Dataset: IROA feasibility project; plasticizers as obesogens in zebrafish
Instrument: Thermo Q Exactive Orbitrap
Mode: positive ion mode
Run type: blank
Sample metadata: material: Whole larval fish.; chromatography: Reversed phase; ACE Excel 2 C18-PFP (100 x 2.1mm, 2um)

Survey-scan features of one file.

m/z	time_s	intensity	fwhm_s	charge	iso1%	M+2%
358.204	459	7.1e4	2	-	-	-
154.087	459	6.5e4	2	-	-	-
153.105	460	2.5e5	2	-	-	-
76.030	460	2.3e5	1	-	-	-
163.095	460	2.0e5	2	-	-	-
148.057	460	1.8e5	2	-	-	-
197.101	460	1.8e5	2	-	-	-
181.097	460	1.6e5	2	-	-	-
200.104	460	1.4e5	2	-	-	-
453.242	460	1.2e5	2	-	-	-
224.111	460	1.1e5	2	-	-	-
75.030	460	8.9e4	1	-	-	-
268.127	460	6.6e4	1	-	-	-
183.140	460	5.5e4	1	-	-	-
232.129	460	1.8e5	2	-	-	-
227.129	460	1.4e5	2	-	-	-
215.803	460	1.1e5	1	-	-	-
100.529	460	7.6e4	4	-	-	-
152.098	460	6.8e4	2	-	-	-
91.542	460	6.5e4	2	-	-	-
676.312	460	5.5e4	2	-	-	-
469.206	460	1.0e5	2	-	-	-
211.117	460	8.3e4	2	-	-	-
195.993	460	5.1e4	246	-	-	-
111.541	460	3.0e5	4	-	-	-
125.059	460	9.9e4	13	-	-	-
79.520	460	7.8e4	2	-	-	-
97.028	460	5.7e4	3	-	-	-
133.144	460	4.5e4	1	-	-	-
89.507	460	1.9e5	7	-	-	-
100.533	460	4.9e4	2	-	-	-
99.557	460	4.3e4	5	-	-	-
101.527	461	2.1e5	6	-	-	-
156.966	461	6.6e4	94	-	-	-
77.999	461	6.7e4	9	-	-	-
108.518	461	5.8e4	2	-	-	-
299.145	461	5.1e4	1	-	-	-
396.414	461	4.4e4	55	-	-	-
285.130	461	3.7e4	1	-	-	-
257.147	461	7.4e4	1	-	-	-
172.102	461	4.3e4	3	-	-	-
156.042	461	2.5e5	27	-	-	-
99.504	461	3.7e4	5	-	-	-
281.135	462	9.5e4	2	1	16	-
90.502	462	6.6e4	2	-	-	-
195.968	462	4.6e4	27	-	-	-
124.076	462	2.4e5	2	1	8	-
98.014	462	9.0e4	140	-	-	-
197.115	463	8.4e4	2	-	-	-
371.226	463	6.5e4	2	1	19	-
388.252	463	2.7e5	2	1	20	4
272.159	463	2.2e5	2	-	-	-
264.141	463	1.5e5	2	1	19	-
139.111	463	1.2e5	2	1	11	-
215.125	463	1.2e5	3	-	-	-
393.208	463	7.4e4	2	1	19	-
195.099	463	4.0e4	3	-	-	-
330.176	463	6.3e4	2	-	-	-
90.502	463	8.0e4	3	-	-	-
119.001	463	5.9e4	26	-	-	-
82.022	464	1.2e5	13	-	-	-
97.534	464	4.3e4	26	-	-	-
228.133	464	1.1e5	2	-	-	-
329.156	464	8.6e4	5	-	-	-
299.163	464	7.0e4	2	-	-	-
220.116	464	5.6e4	2	-	-	-
190.073	464	4.6e4	2	-	-	-
146.154	464	3.7e4	2	-	-	-
239.088	465	4.1e4	2	-	-	-
111.117	465	1.9e5	2	1	9	-
281.135	465	7.8e4	2	1	15	-
97.065	465	5.5e4	3	-	-	-
102.060	465	5.4e4	7	-	-	-
157.086	466	9.1e4	3	1	10	-
179.068	466	8.1e4	2	-	-	-
218.984	466	6.6e4	50	-	-	-
127.075	466	1.4e5	2	-	-	-
145.086	466	1.1e5	2	-	-	-
90.504	466	8.4e4	13	-	-	-
102.006	466	5.4e4	8	-	-	-
174.112	466	5.3e4	2	-	-	-
82.022	467	1.3e5	3	-	-	-
90.550	467	7.5e4	1	-	-	-
90.506	467	5.9e4	7	-	-	-
89.507	467	1.8e5	6	-	-	-
253.140	467	9.6e4	2	1	12	-
243.182	468	1.5e5	5	2	33	-
90.507	468	5.9e4	3	-	-	-
169.998	468	4.0e4	27	-	-	-
109.042	468	3.9e4	26	-	-	-
239.125	468	3.6e4	4	-	-	-
204.137	469	3.8e4	3	-	-	-
232.116	469	2.0e5	2	1	15	-
146.151	469	7.4e4	5	-	-	-
249.120	469	3.9e4	2	-	-	-
257.141	469	2.0e5	2	-	-	-
82.022	469	1.0e5	1	-	-	-
224.127	469	4.2e4	4	-	-	-
228.133	470	3.9e4	2	-	-	-
402.231	470	5.3e4	2	-	-	-
153.091	471	7.7e4	3	-	-	-
193.083	471	4.4e4	3	-	-	-
127.075	471	1.1e5	3	-	-	-
74.060	471	1.7e5	12	-	-	-
257.137	471	7.0e4	2	-	-	-
123.040	471	5.3e4	182	-	-	-
143.070	472	8.5e4	3	-	-	-
253.127	472	6.2e4	2	2	29	-
129.536	472	4.3e4	2	-	-	-
141.044	472	7.8e4	2	-	-	-
130.509	472	5.2e4	26	-	-	-
415.252	472	4.2e4	2	-	-	-
432.280	472	2.0e5	2	1	22	-
227.127	472	1.3e5	2	1	14	-
283.093	472	5.0e4	2	-	-	-
437.237	472	4.8e4	2	-	-	-
267.120	472	3.0e5	2	1	13	-
155.154	472	1.5e5	4	1	11	-
297.129	472	9.5e4	2	1	15	-
152.947	472	5.4e4	26	-	-	-
262.165	472	4.2e4	2	-	-	-
204.122	473	3.0e5	2	1	9	-
187.097	473	8.5e4	3	-	-	-
109.065	473	4.3e4	3	-	-	-
142.544	473	4.0e4	2	-	-	-
232.154	473	1.2e5	3	1	16	-
225.051	473	7.9e4	2	-	-	-
154.052	473	5.4e4	2	-	-	-
221.170	473	4.3e4	6	-	-	-
208.133	473	4.2e4	3	-	-	-
201.124	474	4.7e4	2	-	-	-
341.157	474	9.9e4	2	1	19	-
90.977	474	9.3e4	140	-	-	-
183.101	474	7.3e4	6	1	17	-
144.992	474	6.3e4	27	-	-	-
357.129	474	4.5e4	2	-	-	-
241.143	474	3.7e4	2	-	-	-
159.557	474	1.6e5	2	2	14	-
281.135	474	9.0e4	2	1	15	-
323.085	474	7.3e4	2	-	-	-
223.093	474	6.8e4	4	-	-	-
108.536	474	6.2e4	2	-	-	-
108.518	474	5.2e4	3	-	-	-
177.567	474	4.9e4	2	-	-	-
157.055	474	3.7e4	2	-	-	-
255.943	474	3.6e4	26	-	-	-
197.100	474	1.4e5	2	-	-	-
171.065	475	6.2e4	3	-	-	-
74.060	475	1.6e5	2	-	-	-
239.125	475	7.5e4	2	-	-	-
309.130	475	6.3e4	2	-	-	-
90.506	475	5.8e4	6	-	-	-
215.126	475	5.4e4	2	-	-	-
73.532	475	6.0e4	26	-	-	-
225.073	475	3.6e4	2	-	-	-
206.102	476	4.4e4	2	-	-	-
133.144	476	4.1e4	3	-	-	-
83.037	476	6.3e4	13	-	-	-
284.133	477	3.5e4	2	-	-	-
173.080	477	8.3e4	2	-	-	-
292.150	477	7.0e4	2	-	-	-
227.130	477	6.9e4	2	-	-	-
155.070	477	4.0e4	3	-	-	-
186.112	477	3.6e4	2	-	-	-
82.022	478	1.4e5	10	-	-	-
89.507	478	1.8e5	7	-	-	-
90.548	478	8.8e4	23	-	-	-
127.075	478	7.7e4	4	-	-	-
225.109	478	6.3e4	2	-	-	-
102.061	478	5.7e4	16	-	-	-
213.109	478	4.6e4	2	-	-	-
267.120	479	2.7e5	2	1	14	-
309.131	479	7.7e4	2	1	13	-
245.137	479	5.3e4	2	-	-	-
446.258	479	4.0e4	2	-	-	-
337.088	479	6.3e4	3	1	20	-
162.008	479	4.4e4	27	-	-	-
283.094	479	4.4e4	2	-	-	-
262.165	479	3.6e4	2	-	-	-
114.073	479	1.8e5	83	-	-	-
111.522	479	6.0e4	28	-	-	-
211.094	480	1.1e5	2	1	10	-
476.304	480	1.1e5	2	1	23	-
226.118	480	9.4e4	2	-	-	-
251.088	480	4.5e4	3	-	-	-
82.022	481	1.2e5	2	-	-	-
83.517	481	5.6e4	20	-	-	-
89.507	481	1.7e5	3	-	-	-
256.129	481	7.0e4	2	-	-	-
225.072	481	5.5e4	3	-	-	-
248.111	481	4.1e4	2	-	-	-
91.524	481	1.1e5	36	-	-	-
287.088	481	3.7e4	2	-	-	-
267.120	482	2.4e5	2	1	14	-
128.107	482	5.6e4	3	-	-	-
283.093	482	4.9e4	2	-	-	-
86.060	482	3.7e4	4	-	-	-
177.100	482	1.3e5	2	-	-	-
227.128	482	1.3e5	2	-	-	-
167.033	482	1.1e5	4	1	11	-
271.115	482	1.0e5	2	-	-	-
262.165	482	6.3e4	2	-	-	-
200.175	482	6.2e4	2	-	-	-
290.195	482	3.9e4	2	-	-	-
149.023	482	2.9e5	4	1	9	-
99.044	483	1.5e5	2	1	7	-
115.075	483	1.1e5	3	-	-	-
182.107	483	8.2e4	3	2	25	-
144.020	483	7.6e4	4	-	-	-
216.133	483	7.1e4	2	-	-	-
220.153	483	5.7e4	2	-	-	-
228.133	483	5.1e4	2	-	-	-
157.086	483	1.2e5	2	1	11	-
229.146	483	1.0e5	2	1	23	-
240.133	483	7.4e4	2	-	-	-
97.065	483	3.5e4	2	-	-	-
239.088	483	1.2e5	2	1	10	-
208.116	483	3.6e4	2	-	-	-
83.517	483	6.1e4	16	-	-	-
96.526	484	4.9e4	26	-	-	-
70.514	484	4.3e4	5	-	-	-
90.503	484	8.4e4	10	-	-	-
185.080	484	6.4e4	3	-	-	-
253.140	485	1.0e5	2	1	11	-
309.130	485	7.9e4	4	1	21	-
209.120	485	5.8e4	2	-	-	-
232.122	486	6.0e4	2	2	24	-
230.125	486	4.7e4	2	2	22	-
271.115	486	1.9e5	2	1	12	-
269.135	486	1.5e5	3	1	14	-
236.130	486	8.1e4	4	-	-	-
83.536	486	7.9e4	6	-	-	-
287.089	486	5.0e4	2	-	-	-
253.104	486	8.1e4	2	-	-	-
234.133	487	7.7e4	2	-	-	-
520.332	487	7.2e4	2	1	38	-
283.115	487	7.1e4	2	-	-	-
341.157	487	5.9e4	6	-	-	-
155.070	487	4.0e4	2	-	-	-
173.081	487	8.7e4	2	-	-	-
265.115	487	7.2e4	2	-	-	-
119.013	487	6.3e4	51	-	-	-
102.062	487	5.0e4	6	-	-	-
175.117	487	4.7e4	2	-	-	-
147.100	487	1.7e5	2	-	-	-
240.133	487	5.8e4	2	-	-	-
273.135	487	3.4e5	2	-	-	-
111.541	487	3.4e5	3	-	-	-
89.507	487	2.0e5	7	-	-	-
100.029	487	1.7e5	254	-	-	-
172.106	487	1.1e5	2	-	-	-
170.561	487	9.2e4	2	-	-	-
192.099	487	4.8e4	2	-	-	-
120.044	487	4.3e4	1	-	-	-
91.542	487	4.1e4	4	-	-	-
109.515	487	4.1e4	3	-	-	-
272.098	487	3.5e4	2	-	-	-
191.089	487	3.5e4	1	-	-	-
226.126	488	3.1e5	2	-	-	-
329.157	488	3.1e5	3	1	17	-
229.129	488	2.2e5	2	-	-	-
75.030	488	2.1e5	1	-	-	-
174.570	488	1.6e5	2	-	-	-
218.103	488	1.6e5	1	-	-	-
172.067	488	1.2e5	2	-	-	-
242.098	488	1.1e5	1	-	-	-
199.115	488	1.1e5	2	-	-	-
139.095	488	9.2e4	2	-	-	-
179.566	488	8.3e4	2	2	35	-
175.094	488	7.6e4	2	-	-	-
127.111	488	7.5e4	7	-	-	-
76.028	488	6.6e4	1	-	-	-
192.121	488	6.1e4	2	-	-	-
90.507	488	5.8e4	1	-	-	-
195.084	488	5.7e4	2	-	-	-
296.120	488	4.7e4	1	-	-	-
110.009	488	4.7e4	5	-	-	-
75.027	488	3.7e4	2	-	-	-
132.078	488	3.5e4	2	-	-	-
171.089	488	2.8e5	2	-	-	-
250.116	488	2.2e5	1	-	-	-
183.575	488	2.2e5	2	-	-	-
108.536	488	1.7e5	3	-	-	-
152.102	488	1.4e5	2	-	-	-
145.085	488	8.4e4	2	-	-	-
226.118	488	8.0e4	1	-	-	-
180.122	488	8.0e4	2	-	-	-
178.105	488	7.9e4	2	-	-	-
159.053	488	7.7e4	2	-	-	-
447.243	488	5.4e4	1	-	-	-
258.071	488	5.2e4	1	-	-	-
168.059	488	4.4e4	2	-	-	-
199.107	488	4.2e4	2	-	-	-
217.097	488	4.1e4	2	-	-	-
455.260	488	3.6e4	1	-	-	-
216.121	488	3.6e4	1	-	-	-
173.104	488	3.5e4	1	-	-	-
182.108	488	1.6e5	2	-	-	-
312.085	488	1.2e5	2	-	-	-
168.016	488	1.1e5	289	-	-	-
199.136	488	8.0e4	2	-	-	-
154.057	488	6.2e4	2	-	-	-
109.101	488	6.0e4	6	-	-	-
244.128	488	5.7e4	2	-	-	-
304.067	488	4.7e4	2	-	-	-
223.136	488	4.3e4	1	-	-	-
88.525	488	3.9e4	4	-	-	-
163.062	488	1.2e5	2	-	-	-
239.089	488	7.5e4	2	-	-	-
77.999	488	6.6e4	55	-	-	-
108.518	488	6.1e4	2	-	-	-
84.057	488	3.8e4	2	-	-	-
353.111	488	3.7e4	2	-	-	-
297.129	488	1.1e5	4	-	-	-
281.136	488	1.1e5	3	-	-	-
97.029	488	5.7e4	2	-	-	-
112.037	488	4.3e4	1	-	-	-
269.171	489	6.2e4	2	-	-	-
182.132	489	4.3e4	2	-	-	-
106.539	489	3.6e4	4	-	-	-
199.095	489	4.6e4	2	-	-	-
316.210	489	4.3e4	2	-	-	-
345.130	489	3.9e4	2	-	-	-
190.122	489	3.9e4	2	-	-	-
251.141	489	2.5e5	2	-	-	-
243.120	489	9.1e4	2	-	-	-
90.550	489	5.4e4	4	-	-	-
197.117	489	3.8e4	6	-	-	-
330.204	490	7.1e4	3	-	-	-
144.021	490	4.2e4	4	-	-	-
191.068	490	1.2e5	2	1	8	-
283.115	490	1.9e5	5	1	15	-
90.548	490	8.8e4	26	-	-	-
102.061	490	6.8e4	6	-	-	-
144.992	490	5.6e4	23	-	-	-
96.526	490	4.6e4	22	-	-	-
195.968	490	3.6e4	22	-	-	-
216.133	491	3.5e4	2	-	-	-
309.130	491	8.8e4	3	1	15	-
166.086	491	2.2e5	2	1	10	-
89.507	491	1.6e5	2	-	-	-
82.022	491	1.6e5	15	-	-	-
73.532	491	6.2e4	2	-	-	-
91.524	492	1.1e5	12	-	-	-
245.137	492	4.9e4	2	-	-	-
195.099	492	4.7e4	5	-	-	-
267.120	492	3.2e5	2	1	14	-
89.507	492	1.6e5	1	-	-	-
90.507	492	5.9e4	5	-	-	-
262.165	492	5.6e4	2	-	-	-
283.094	492	5.0e4	2	-	-	-
256.129	492	5.0e4	3	-	-	-
290.195	492	3.5e4	2	-	-	-
303.146	493	9.4e4	2	-	-	-
155.106	493	6.8e4	3	-	-	-
223.093	493	5.5e4	2	-	-	-
564.359	493	4.3e4	2	1	37	-
115.075	494	9.6e4	6	-	-	-
201.112	494	4.9e4	3	-	-	-
189.112	494	4.6e4	2	-	-	-
329.156	494	1.3e5	3	1	20	-
341.157	494	5.6e4	2	-	-	-
278.159	494	4.2e4	3	-	-	-
206.139	494	3.9e4	2	-	-	-
88.076	494	1.7e5	169	1	6	-
70.514	494	4.1e4	11	-	-	-
224.125	494	5.2e4	2	2	27	-
427.185	494	3.6e4	2	-	-	-
269.135	495	2.3e5	2	1	14	-
73.532	495	5.6e4	5	-	-	-
170.118	495	1.4e5	2	1	10	-
188.128	495	1.1e5	2	1	12	-
129.091	495	5.7e4	9	-	-	-
210.110	495	4.5e4	2	-	-	-
225.114	495	3.8e4	2	-	-	-
130.509	495	4.9e4	22	-	-	-
253.104	495	4.7e4	6	-	-	-
234.132	496	7.8e4	2	1	15	-
242.149	496	1.5e5	2	-	-	-
313.162	496	1.1e5	2	1	18	-
299.089	496	7.7e4	2	1	14	-
168.065	497	1.1e5	3	-	-	-
130.522	497	4.8e4	23	-	-	-
311.088	497	3.7e4	3	-	-	-
265.104	497	1.6e5	2	1	15	-
295.114	497	1.2e5	2	1	13	-
102.006	497	7.0e4	6	-	-	-
83.517	498	6.0e4	2	-	-	-
297.130	498	5.0e4	2	-	-	-
227.128	498	4.9e4	3	-	-	-
255.943	498	3.7e4	21	-	-	-
202.144	498	1.2e5	2	-	-	-
271.151	499	4.6e4	2	-	-	-
281.099	499	5.9e4	2	-	-	-
152.947	499	5.4e4	22	-	-	-
193.973	499	4.2e4	21	-	-	-
231.153	500	6.6e4	2	-	-	-
230.150	500	4.5e4	2	-	-	-
231.122	501	4.9e4	2	-	-	-
192.102	501	2.3e5	2	1	11	-
